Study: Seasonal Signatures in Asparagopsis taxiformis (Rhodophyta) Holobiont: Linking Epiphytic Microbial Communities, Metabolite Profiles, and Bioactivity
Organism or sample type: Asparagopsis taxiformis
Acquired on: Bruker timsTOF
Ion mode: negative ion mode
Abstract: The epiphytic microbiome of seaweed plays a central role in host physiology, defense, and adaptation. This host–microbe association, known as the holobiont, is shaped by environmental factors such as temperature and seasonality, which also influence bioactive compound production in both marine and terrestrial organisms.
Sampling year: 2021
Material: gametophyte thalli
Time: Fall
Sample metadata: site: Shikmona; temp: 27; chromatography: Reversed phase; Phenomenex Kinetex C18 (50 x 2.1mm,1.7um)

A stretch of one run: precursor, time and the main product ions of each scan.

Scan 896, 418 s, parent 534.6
m/z (Th),RelativeIntensity
126.9,100

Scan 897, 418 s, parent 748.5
m/z (Th),RelativeIntensity
126.9,100
160.8,17
378.8,15
458.8,24
474.7,15
500.7,14

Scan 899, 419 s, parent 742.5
m/z (Th),RelativeIntensity
126.9,56
214.8,70
216.8,88
218.8,85
238.8,78
240.8,61
362.8,100
456.8,97
458.8,61
500.8,71

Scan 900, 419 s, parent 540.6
m/z (Th),RelativeIntensity
126.9,100
159.1,40

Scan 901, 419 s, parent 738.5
m/z (Th),RelativeIntensity
126.9,100
172.8,28
216.8,60
238.8,28
360.8,36
362.8,44
374.8,40
420.8,29
456.8,27
580.7,29

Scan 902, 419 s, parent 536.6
m/z (Th),RelativeIntensity
126.9,100
493.1,61

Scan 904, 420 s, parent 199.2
m/z (Th),RelativeIntensity
199.2,100

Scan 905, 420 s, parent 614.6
m/z (Th),RelativeIntensity
100.5,17
126.9,43
250.8,64
252.8,41
254.8,16
285.8,56
298.8,31
300.8,100
302.8,40
380.7,20

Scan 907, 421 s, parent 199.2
m/z (Th),RelativeIntensity
199.2,100

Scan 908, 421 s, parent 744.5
m/z (Th),RelativeIntensity
116.9,35
126.9,100
160.8,35
216.8,93
218.8,58
296.9,41
298.9,32
376.8,36
376.8,39
456.8,41

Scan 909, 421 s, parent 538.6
m/z (Th),RelativeIntensity
126.9,100
193.1,62
296.9,92

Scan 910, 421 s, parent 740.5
m/z (Th),RelativeIntensity
126.9,100
160.8,48
324.9,50
362.8,51
376.9,59
428.7,75
430.7,62
454.8,57
456.8,60
582.7,62

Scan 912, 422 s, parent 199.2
m/z (Th),RelativeIntensity
199.2,100

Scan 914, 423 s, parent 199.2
m/z (Th),RelativeIntensity
199.2,100

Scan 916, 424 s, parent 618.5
m/z (Th),RelativeIntensity
126.9,100
287.8,35

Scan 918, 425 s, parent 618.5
m/z (Th),RelativeIntensity
126.9,100
300.8,47

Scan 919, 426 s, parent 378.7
m/z (Th),RelativeIntensity
126.9,100

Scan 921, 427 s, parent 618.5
m/z (Th),RelativeIntensity
126.9,100
190.9,21
252.8,24
302.8,26
338.7,19
433.3,25
618.7,24

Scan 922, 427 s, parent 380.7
m/z (Th),RelativeIntensity
167.1,80
172.8,100

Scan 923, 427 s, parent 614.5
m/z (Th),RelativeIntensity
126.9,100
172.8,40
252.8,41
298.8,43
300.8,65

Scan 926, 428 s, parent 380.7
m/z (Th),RelativeIntensity
170.8,100
172.8,31
188.1,25
197.1,26

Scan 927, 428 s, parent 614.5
m/z (Th),RelativeIntensity
126.9,66
190.9,54
192.9,100
250.8,76

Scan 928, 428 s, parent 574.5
m/z (Th),RelativeIntensity
126.9,100

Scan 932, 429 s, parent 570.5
m/z (Th),RelativeIntensity
114.9,48
126.9,100

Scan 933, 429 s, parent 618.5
m/z (Th),RelativeIntensity
126.9,87
182.8,66
190.9,53
192.9,46
250.8,100
252.8,57
303.8,38

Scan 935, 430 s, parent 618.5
m/z (Th),RelativeIntensity
126.9,69
190.9,77
192.9,100
248.8,43
250.8,52
252.7,74
254.8,29
302.8,28

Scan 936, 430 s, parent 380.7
m/z (Th),RelativeIntensity
172.8,100

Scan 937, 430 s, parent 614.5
m/z (Th),RelativeIntensity
126.9,100
190.9,27
190.9,29
353.2,32

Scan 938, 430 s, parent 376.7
m/z (Th),RelativeIntensity
126.9,100
196.9,53

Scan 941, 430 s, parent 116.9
m/z (Th),RelativeIntensity
116.9,100
